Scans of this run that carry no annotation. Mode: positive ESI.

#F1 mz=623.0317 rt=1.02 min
         m/z (Th) RelativeIntensity
          289.945                76
          329.958                46
          331.954               103
          351.960                86
          353.956                48
          393.973               238
          395.971                38
          413.977               131
          415.972               107
          455.986               225
          457.985                67
          475.993               228
          477.991               409
          478.983                40
          540.007               927
          541.011               120
          558.017               301
          559.022                39
          623.033              1000

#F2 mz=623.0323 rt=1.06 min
         m/z (Th) RelativeIntensity
          289.943                49
          291.941                39
          329.958                41
          331.952               127
          333.948                38
          351.959                85
          353.954                42
          393.971               194
          413.977               137
          415.972               142
          455.988               186
          457.983                64
          475.993               213
          477.988               380
          478.989                45
          540.005               934
          541.008               107
          558.015               310
          623.031              1000

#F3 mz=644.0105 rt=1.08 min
         m/z (Th) RelativeIntensity
          176.071                57
          189.014                52
          209.011                50
          267.015                82
          272.934                78
          275.079                68
          375.945                64
          413.958                57
          414.960                50
          454.010                72
          471.023                53
          520.002                53
          562.018                73
          602.027               105
          639.957                52
          644.015              1000

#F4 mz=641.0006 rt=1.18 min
         m/z (Th) RelativeIntensity
          246.064               141
          271.078                99
          330.988               122
          336.033               109
          368.145               116
          401.906               103
          414.272               103
          448.899               114
          455.987               186
          480.857               109
          507.266               109
          540.003               152
          582.029                99
          600.008               103
          602.017              1000
          622.034               171
          641.004               204

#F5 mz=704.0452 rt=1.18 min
         m/z (Th) RelativeIntensity
          125.098               100
          186.079                56
          198.052                57
          216.099                65
          241.144                74
          249.150                79
          253.141                75
          263.133                52
          297.985                52
          300.924                61
          482.902                55
          566.951                53
          602.016               253
          622.029                72
          644.011              1000
          645.001                58
          648.694                58

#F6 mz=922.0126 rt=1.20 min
         m/z (Th) RelativeIntensity
          229.082                54
          303.128                69
          315.894                64
          323.075                69
          325.194                66
          353.234                60
          436.944                59
          526.766                55
          582.772                56
          622.034               206
          629.207                55
          705.076               107
          922.015              1000

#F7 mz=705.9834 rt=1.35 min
         m/z (Th) RelativeIntensity
          259.036                54
          475.066                44
          517.866                48
          540.013                65
          562.007                64
          602.018               377
          602.980                43
          622.021                98
          644.016              1000
          645.021               111
          646.028                44
          655.996                40
          685.967                68
          686.024                40
          705.985               244

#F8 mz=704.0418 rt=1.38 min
         m/z (Th) RelativeIntensity
          169.104                65
          201.044                54
          267.945                85
          347.826                66
          365.910                70
          390.997                58
          414.008                73
          415.972                63
          498.070                59
          499.062                55
          538.007                54
          582.013                67
          602.024               329
          602.120                89
          622.035                69
          639.969                54
          644.009              1000
          645.015               133
          685.960                75

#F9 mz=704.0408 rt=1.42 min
         m/z (Th) RelativeIntensity
          207.135                52
          230.158                67
          268.025                69
          275.086                55
          280.120                61
          352.889                56
          376.211                60
          435.981                52
          517.999                91
          582.006               124
          591.063                58
          601.931                57
          602.026               193
          622.024               158
          639.960                73
          644.011              1000
          645.013               251

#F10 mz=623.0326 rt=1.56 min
         m/z (Th) RelativeIntensity
          269.936                43
          289.944                64
          331.954               137
          351.961                72
          353.955                45
          393.971               232
          395.964                50
          413.977               171
          415.974               159
          455.988               209
          457.982                57
          475.994               220
          477.988               374
          478.990                43
          540.006              1000
          541.010               112
          558.016               340
          559.021                41
          623.031               944

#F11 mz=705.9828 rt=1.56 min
         m/z (Th) RelativeIntensity
          201.003                61
          326.039                55
          399.965                61
          504.968                55
          520.006                56
          602.018               331
          612.145                54
          622.024                85
          644.010              1000
          645.019               127
          705.986               311

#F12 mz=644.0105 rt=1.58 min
         m/z (Th) RelativeIntensity
          270.107                49
          295.676                65
          455.991                86
          509.150                51
          518.008                68
          522.002                52
          535.082                54
          582.038               130
          583.016                64
          599.955                49
          602.020               450
          603.031                59
          631.014                63
          639.985                66
          644.013              1000

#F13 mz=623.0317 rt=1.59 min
         m/z (Th) RelativeIntensity
          269.936                41
          287.945                40
          289.943                60
          331.954               138
          351.960                78
          353.958                50
          393.971               217
          395.969                43
          413.978               129
          415.972               133
          455.989               193
          457.986                66
          475.994               238
          477.991               390
          478.988                42
          540.007               995
          541.010               124
          558.018               315
          559.020                42
          623.033              1000

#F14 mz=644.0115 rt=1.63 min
         m/z (Th) RelativeIntensity
          120.988                51
          176.069                58
          207.952                53
          237.029                52
          248.946               110
          261.923                56
          292.930                71
          328.072                56
          480.997                51
          542.012                63
          582.016                84
          602.027               427
          603.021                62
          619.986                60
          644.011              1000

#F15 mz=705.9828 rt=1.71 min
         m/z (Th) RelativeIntensity
          201.053                52
          286.941                68
          317.110                56
          403.026                53
          517.993                59
          540.016                72
          602.022               347
          622.020               266
          623.025                73
          644.008              1000
          645.015               209
          665.976                57
          685.989                89
          705.985               294

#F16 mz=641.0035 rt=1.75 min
         m/z (Th) RelativeIntensity
          219.093               172
          252.135               122
          267.091               149
          315.089               122
          329.877               174
          396.906               147
          440.075               120
          460.946               122
          496.294               133
          502.986               120
          508.992               149
          524.253               160
          602.026              1000
          603.015               336
          641.001               253

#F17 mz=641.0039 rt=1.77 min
         m/z (Th) RelativeIntensity
          201.043               100
          274.913               101
          286.941                81
          402.903               118
          410.981                97
          474.791                80
          602.021              1000

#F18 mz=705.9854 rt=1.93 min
         m/z (Th) RelativeIntensity
          206.871                56
          245.043                53
          267.154                56
          350.876                53
          426.803                49
          472.871                54
          528.914                63
          541.126                62
          569.742                63
          602.016               180
          622.022                71
          644.013              1000
          645.023               199
          646.009                70
          685.970               158
          705.979               202

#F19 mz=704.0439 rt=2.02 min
         m/z (Th) RelativeIntensity
          221.080                49
          301.097                49
          316.943                65
          424.854                51
          442.529                55
          500.007                82
          532.111                72
          562.005                53
          579.351                55
          602.023               239
          603.019                65
          611.873                58
          644.009              1000
          645.019               190
          645.675                49
          657.965                48
          685.973                71
          686.009                75

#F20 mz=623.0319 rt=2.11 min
         m/z (Th) RelativeIntensity
          269.935                41
          287.947                43
          289.943                78
          290.926                50
          329.957                40
          331.954               110
          351.960                94
          353.956                53
          373.965                47
          393.972               193
          413.976               126
          415.973               132
          455.987               214
          457.984                72
          475.994               225
          477.989               391
          478.987                50
          540.006               981
          541.010               130
          558.018               331
          559.019                43
          623.031              1000

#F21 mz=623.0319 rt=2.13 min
         m/z (Th) RelativeIntensity
          289.943                67
          290.927                46
          331.954                95
          351.960                77
          353.954                46
          373.965                46
          393.970               205
          413.977               152
          415.972               126
          455.987               197
          457.984                70
          475.994               236
          477.989               414
          478.988                44
          540.007              1000
          541.010               125
          558.018               335
          623.033               996

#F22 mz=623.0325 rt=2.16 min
         m/z (Th) RelativeIntensity
          269.935                41
          287.950                39
          289.942                61
          331.953                98
          333.950                39
          351.960                79
          393.970               200
          413.976               120
          415.973               126
          455.986               189
          457.983                62
          475.993               209
          477.987               360
          478.989                45
          540.005               969
          541.009               109
          558.016               312
          559.018                47
          623.030              1000

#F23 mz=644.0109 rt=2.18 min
         m/z (Th) RelativeIntensity
          156.077                52
          212.926                42
          253.110                52
          273.996                44
          347.041                47
          379.139                43
          385.036                52
          413.977                51
          427.038                42
          455.971                57
          542.044                48
          602.025               128
          644.012              1000

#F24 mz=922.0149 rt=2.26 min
         m/z (Th) RelativeIntensity
          227.039                73
          244.070                62
          245.796               169
          301.133                60
          305.133                57
          341.175                54
          451.432                53
          466.828                56
          477.063                54
          505.934                54
          622.036                60
          670.169                66
          677.980                53
          711.944                76
          801.992                56
          922.009              1000

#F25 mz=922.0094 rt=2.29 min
         m/z (Th) RelativeIntensity
          240.123                77
          255.959                53
          267.093                55
          283.106                65
          299.118                57
          301.063                53
          341.194                63
          376.875                69
          501.050                89
          584.986                63
          622.039               207
          644.007                72
          653.547                76
          680.879                54
          769.384                60
          922.012              1000

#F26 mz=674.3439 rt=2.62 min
         m/z (Th) RelativeIntensity
          147.075               117
          233.130               289
          237.063                49
          244.127              1000
          245.133                99
          261.126                73
          353.056                47
          407.192                64
          440.074                74
          504.241               149
          504.285                55
          521.723                73
          525.093                59
          602.047                53
          641.496                48

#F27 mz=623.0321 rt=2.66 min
         m/z (Th) RelativeIntensity
          269.936                46
          287.947                42
          289.943                72
          331.953                95
          351.961                93
          393.970               223
          395.967                43
          413.977               146
          415.973               145
          455.987               224
          457.983                68
          475.994               235
          477.990               378
          478.988                55
          540.006              1000
          541.007                96
          558.017               353
          623.033               889

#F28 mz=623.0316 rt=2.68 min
         m/z (Th) RelativeIntensity
          125.992                43
          269.938                47
          287.948                53
          289.942                71
          331.954               126
          351.962                81
          353.956                46
          373.966                45
          393.970               218
          395.967                55
          413.978               170
          415.974               125
          455.989               212
          457.984                60
          475.994               246
          477.990               398
          478.986                48
          540.006              1000
          541.010               114
          558.017               333
          559.021                50
          623.032               916

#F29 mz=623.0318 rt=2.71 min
         m/z (Th) RelativeIntensity
          289.943                73
          290.928                42
          331.955               109
          333.950                41
          351.961                89
          373.964                48
          393.970               197
          395.966                44
          413.978               170
          415.972               137
          455.987               199
          457.985                53
          475.994               220
          477.990               390
          478.986                47
          540.007               982
          541.009               114
          558.017               323
          623.033              1000

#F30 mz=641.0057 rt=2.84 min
         m/z (Th) RelativeIntensity
          203.072               113
          207.128               135
          235.044               129
          247.128               109
          252.925               107
          325.162               107
          331.214               125
          356.185               123
          360.325               151
          389.954               129
          434.952               137
          451.990               117
          453.983               137
          455.207               107
          472.255               157
          562.075               139
          582.014               143
          602.028              1000
          603.010               119
          603.052               125
          606.014               135

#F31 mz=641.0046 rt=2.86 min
         m/z (Th) RelativeIntensity
          123.998               166
          183.058               242
          196.112               180
          251.125               163
          269.008               166
          284.228               191
          350.957               180
          375.182               171
          389.073               211
          412.154               197
          437.012               194
          438.935               157
          444.043               163
          455.987               188
          472.243               615
          505.147               191
          518.016               169
          562.007               155
          582.005               306
          602.020              1000
          603.008               177
          617.956               194

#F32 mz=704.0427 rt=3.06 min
         m/z (Th) RelativeIntensity
          110.069                63
          148.092                53
          195.047                57
          223.133                49
          227.987                58
          263.138                66
          294.976                58
          328.987                60
          356.084                62
          379.382                65
          524.181                60
          544.467                58
          562.431                52
          563.922                50
          590.903                54
          602.017               109
          622.038                47
          622.975                52
          644.009              1000
          645.021               114

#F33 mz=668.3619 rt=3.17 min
         m/z (Th) RelativeIntensity
          155.095                83
          162.959                75
          184.106               145
          191.981                80
          196.078                61
          212.100               289
          213.016                58
          227.176                63
          229.153               207
          267.128                57
          332.857                62
          351.960                77
          352.194                70
          416.923                62
          503.467                97
          514.987                70
          541.007                80
          541.959                67
          552.299                62
          602.010                71
          622.028              1000
          623.035               131

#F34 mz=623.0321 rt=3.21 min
         m/z (Th) RelativeIntensity
          289.943                72
          290.928                42
          329.959                46
          331.954               128
          351.960                97
          353.955                43
          393.971               241
          395.965                46
          413.977               156
          415.973               127
          455.988               198
          457.984                72
          475.993               249
          477.990               375
          478.987                47
          540.006              1000
          541.008               117
          558.018               331
          623.032               864

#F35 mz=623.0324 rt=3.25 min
         m/z (Th) RelativeIntensity
          269.937                44
          287.947                55
          289.942                69
          291.939                45
          331.954               120
          351.961                92
          353.956                58
          373.963                42
          393.970               240
          395.969                44
          413.976               140
          415.973               128
          455.987               216
          457.982                64
          475.993               243
          477.990               421
          478.989                57
          540.006              1000
          541.008               118
          558.016               298
          559.018                47
          623.032               941

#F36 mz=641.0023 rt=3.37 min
         m/z (Th) RelativeIntensity
          323.129               102
          344.994               107
          372.960               124
          381.174               137
          433.048                98
          518.003               107
          542.033               107
          561.743               122
          602.021              1000
          603.022               129
          622.023               129
          641.008               203

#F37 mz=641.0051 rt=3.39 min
         m/z (Th) RelativeIntensity
          223.090               155
          225.106               115
          267.116               118
          310.997               115
          331.948               140
          340.111               159
          341.003               120
          347.971               120
          348.910               130
          395.872               136
          395.971               167
          396.203               159
          397.070               140
          439.191               142
          451.071               140
          507.602               132
          517.086               128
          571.140               134
          602.019              1000
          603.017               120
          623.036               115
          641.010               260

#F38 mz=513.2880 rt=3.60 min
         m/z (Th) RelativeIntensity
          120.079               118
          148.064                63
          171.150               285
          195.113                84
          209.087                91
          217.135                61
          227.102                89
          233.168                80
          245.116              1000
          246.122                92
          255.117                50
          306.145                68
          342.181               303
          343.180                51
          358.211               125
          359.215                61
          375.243                62
          427.276               118
          428.270                50
          455.262               214
          456.267               115
          472.290               103

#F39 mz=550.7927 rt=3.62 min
         m/z (Th) RelativeIntensity
          136.075               112
          155.083               229
          183.149               131
          189.009               102
          213.088                92
          217.133               119
          230.113              1000
          231.116                65
          233.122                58
          235.109                72
          235.145                65
          245.131               145
          252.128                62
          260.038                57
          263.135                70
          264.137               101
          280.934                61
          337.221               395
          338.223                61
          365.217               233
          366.222                93
          548.319                58

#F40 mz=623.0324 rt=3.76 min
         m/z (Th) RelativeIntensity
          269.936                45
          287.948                47
          289.942                73
          290.927                44
          291.939                48
          331.954               118
          351.960                81
          353.957                53
          393.971               245
          395.968                45
          413.977               162
          415.973               132
          455.986               209
          457.983                73
          475.993               232
          477.988               405
          478.988                42
          540.006              1000
          541.009               110
          558.017               337
          559.020                44
          623.032               910

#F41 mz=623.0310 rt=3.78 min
         m/z (Th) RelativeIntensity
          269.936                41
          287.947                47
          289.944                77
          331.954               125
          333.951                40
          351.959               101
          353.957                54
          393.971               229
          395.968                46
          413.977               160
          415.973               125
          455.988               183
          457.984                59
          475.993               239
          477.989               436
          478.987                49
          540.006              1000
          541.008               110
          558.017               322
          623.032               985

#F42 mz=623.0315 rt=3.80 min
         m/z (Th) RelativeIntensity
          289.942                58
          291.937                47
          331.953               102
          351.959                67
          353.954                45
          393.969               215
          395.965                45
          413.975               156
          415.973               128
          455.986               183
          457.981                57
          475.991               232
          477.988               370
          478.984                53
          540.005              1000
          541.006               120
          558.015               324
          623.031               908

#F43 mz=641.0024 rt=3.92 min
         m/z (Th) RelativeIntensity
          143.072               149
          164.945               137
          172.035               109
          249.061               126
          291.003               135
          322.925               103
          391.060                94
          406.099               125
          456.003               142
          472.158               123
          484.017                96
          485.989               105
          518.876               128
          538.051               135
          540.017               110
          561.193               117
          602.019              1000
          603.028               265
          621.101               101

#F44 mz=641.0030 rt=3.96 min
         m/z (Th) RelativeIntensity
          112.056               132
          159.029               117
          163.040               114
          195.116                97
          198.861               112
          203.979                97
          218.068                97
          257.121               125
          267.978               121
          277.010               123
          287.052               209
          295.170               112
          317.999               141
          344.966               117
          354.147               114
          372.983               106
          512.947               101
          540.010               178
          582.016               152
          602.019              1000
          603.027               288
          641.004               187

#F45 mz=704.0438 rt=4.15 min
         m/z (Th) RelativeIntensity
          111.081                59
          205.005               104
          219.029                62
          220.043                59
          225.108                61
          261.919                83
          266.072                62
          268.020                59
          276.023                60
          469.847                66
          496.890                75
          502.156                87
          519.008                62
          522.087                65
          602.015               104
          603.026                60
          621.073                69
          622.029                93
          643.074                71
          644.011              1000
          645.001                58
          645.037                90

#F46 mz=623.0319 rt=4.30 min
         m/z (Th) RelativeIntensity
          289.943                76
          290.928                53
          311.950                43
          331.953               108
          333.950                46
          351.960               108
          353.956                61
          373.963                47
          393.971               214
          395.968                40
          413.977               161
          415.972               129
          455.988               223
          457.982                66
          475.994               228
          477.989               404
          478.988                43
          540.006              1000
          541.009               121
          558.016               317
          623.032               905

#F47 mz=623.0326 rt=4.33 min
         m/z (Th) RelativeIntensity
          287.946                50
          289.944                68
          290.928                40
          291.940                42
          329.959                54
          331.953               100
          351.960                92
          353.955                49
          393.971               234
          395.965                44
          413.978               145
          415.973               134
          455.988               208
          457.983                56
          475.994               227
          477.989               390
          478.988                43
          540.006              1000
          541.010               120
          558.017               349
          623.032               867

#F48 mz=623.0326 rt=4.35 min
         m/z (Th) RelativeIntensity
          269.937                48
          287.947                47
          289.944                57
          290.929                43
          329.959                42
          331.954               110
          351.961                80
          353.956                46
          373.964                47
          393.971               239
          395.965                50
          413.976               174
          415.974               128
          455.987               203
          457.985                67
          475.994               243
          477.989               438
          478.992                43
          540.006              1000
          541.009               135
          558.017               367
          623.032               989

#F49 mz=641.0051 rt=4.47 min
         m/z (Th) RelativeIntensity
          180.015                97
          225.129               104
          270.058                89
          336.097                91
          345.014                94
          395.956               104
          423.104                99
          438.079                88
          491.264                89
          504.158                93
          506.156               102
          602.027              1000

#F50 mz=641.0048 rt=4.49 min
         m/z (Th) RelativeIntensity
          132.111               287
          133.062               210
          155.996               190
          202.053               243
          225.018               193
          253.092               180
          267.149               197
          274.829               250
          337.104               273
          450.968               243
          480.038               220
          491.258               200
          504.006               187
          518.000               243
          540.026               250
          602.024              1000
          604.032               310
          641.000               427

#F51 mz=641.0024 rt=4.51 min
         m/z (Th) RelativeIntensity
          105.070               157
          109.063               120
          190.958                90
          246.937                95
          250.167                90
          251.187                90
          253.105               157
          284.934                95
          325.040               124
          328.109               104
          353.139               114
          355.138                99
          361.045                90
          456.084               117
          457.980               107
          459.070               109
          501.008               110
          554.999                99
          592.992                92
          602.022              1000
          603.021               109
          641.012               144

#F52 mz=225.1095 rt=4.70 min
         m/z (Th) RelativeIntensity
          125.074               597
          135.052               496
          136.074               544
          143.000               356
          149.132               470
          155.019               463
          165.020               503
          167.064               470
          169.038               436
          173.008               805
          177.138               523
          178.132               503
          180.982               356
          182.158               624
          185.019               456
          190.998               940
          201.077               416
          207.028              1000
          208.033               960
          210.124               685
          217.978               443

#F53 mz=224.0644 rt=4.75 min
         m/z (Th) RelativeIntensity
          100.113               322
          111.101               538
          117.074               422
          119.058               548
          133.011               307
          143.119               317
          144.084               317
          144.977               286
          165.091               307
          169.031               302
          173.050               377
          178.998               402
          182.157               372
          190.962               302
          191.002              1000
          207.032               357
          208.033               322
          209.012               492

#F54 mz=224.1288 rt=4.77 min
         m/z (Th) RelativeIntensity
           97.967               604
          124.117               500
          139.088               514
          172.084               403
          191.000               681
          207.093               667
          209.017              1000

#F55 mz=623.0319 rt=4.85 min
         m/z (Th) RelativeIntensity
          269.937                41
          289.942                73
          290.926                42
          331.953               109
          351.960                80
          353.956                55
          373.965                53
          393.971               233
          413.976               132
          415.972               138
          455.987               195
          457.981                68
          475.993               255
          477.989               359
          540.006              1000
          541.008                96
          558.016               320
          559.019                42
          623.032               881

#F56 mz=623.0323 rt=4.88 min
         m/z (Th) RelativeIntensity
          287.948                46
          289.943                53
          331.955               102
          351.958                68
          353.956                45
          373.963                39
          393.971               189
          413.977               124
          415.973               125
          455.988               177
          457.982                70
          475.994               198
          477.990               382
          540.006               962
          541.008                96
          558.017               306
          623.032              1000

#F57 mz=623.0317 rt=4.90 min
         m/z (Th) RelativeIntensity
          289.943                67
          290.927                48
          329.959                44
          331.953                95
          351.960                94
          353.957                53
          393.971               213
          395.968                42
          413.976               134
          415.973               140
          455.987               208
          457.982                57
          475.993               239
          477.989               388
          478.990                43
          540.006              1000
          541.008               137
          558.016               326
          559.019                46
          623.032               890

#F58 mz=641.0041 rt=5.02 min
         m/z (Th) RelativeIntensity
          162.994               172
          189.135               228
          202.133               192
          288.116               149
          318.133               146
          321.033               179
          342.097               141
          354.843               144
          362.041               185
          432.022               154
          465.045               167
          466.876               138
          519.007               169
          534.230               136
          562.030               146
          602.031              1000
          603.021               144

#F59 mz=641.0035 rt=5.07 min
         m/z (Th) RelativeIntensity
          125.099               442
          126.088               504
          145.050               496
          145.098               411
          173.097               496
          175.030               589
          177.119               457
          201.069               512
          207.017               542
          226.029               535
          268.163               582
          357.980               582
          452.156               457
          461.270               636
          467.121               558
          504.039               434
          534.334               465
          601.062               659
          602.025               946
          603.031              1000

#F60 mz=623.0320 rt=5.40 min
         m/z (Th) RelativeIntensity
          287.948                48
          289.944                86
          290.927                46
          311.948                44
          331.954                98
          351.960                80
          353.953                51
          373.966                48
          393.971               256
          413.977               188
          415.974               157
          455.987               236
          457.983                68
          475.993               242
          477.988               397
          478.991                45
          540.006              1000
          541.010               120
          558.017               343
          559.017                49
          623.032               931

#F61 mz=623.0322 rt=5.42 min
         m/z (Th) RelativeIntensity
          287.946                55
          289.942                69
          291.939                47
          329.959                48
          331.953               121
          351.959                95
          353.956                49
          393.970               227
          395.967                43
          413.978               165
          415.974               151
          455.989               207
          457.986                74
          475.995               213
          477.990               407
          540.007              1000
          541.010               117
          558.016               339
          623.032               949

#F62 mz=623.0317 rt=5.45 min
         m/z (Th) RelativeIntensity
          269.937                45
          289.944                59
          290.929                42
          331.953               125
          351.960                85
          353.954                65
          393.971               196
          395.966                49
          413.978               139
          415.972               139
          455.986               205
          457.983                74
          475.994               234
          477.989               365
          540.006              1000
          541.009               118
          558.016               354
          623.032               775

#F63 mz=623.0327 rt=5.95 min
         m/z (Th) RelativeIntensity
          289.943                67
          329.960                40
          331.954               133
          351.960                99
          353.956                54
          393.970               221
          395.968                43
          413.978               135
          415.974               134
          455.988               176
          457.982                70
          475.994               212
          477.989               417
          540.007              1000
          541.008               110
          558.018               327
          559.020                40
          623.034               892

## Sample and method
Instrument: maXis
Study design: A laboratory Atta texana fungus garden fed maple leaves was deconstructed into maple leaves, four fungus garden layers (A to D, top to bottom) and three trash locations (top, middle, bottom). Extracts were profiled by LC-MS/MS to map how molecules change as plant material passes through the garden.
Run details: method: C18 reversed phase LC, maXis Q-TOF, ESI positive; run type: blank
Data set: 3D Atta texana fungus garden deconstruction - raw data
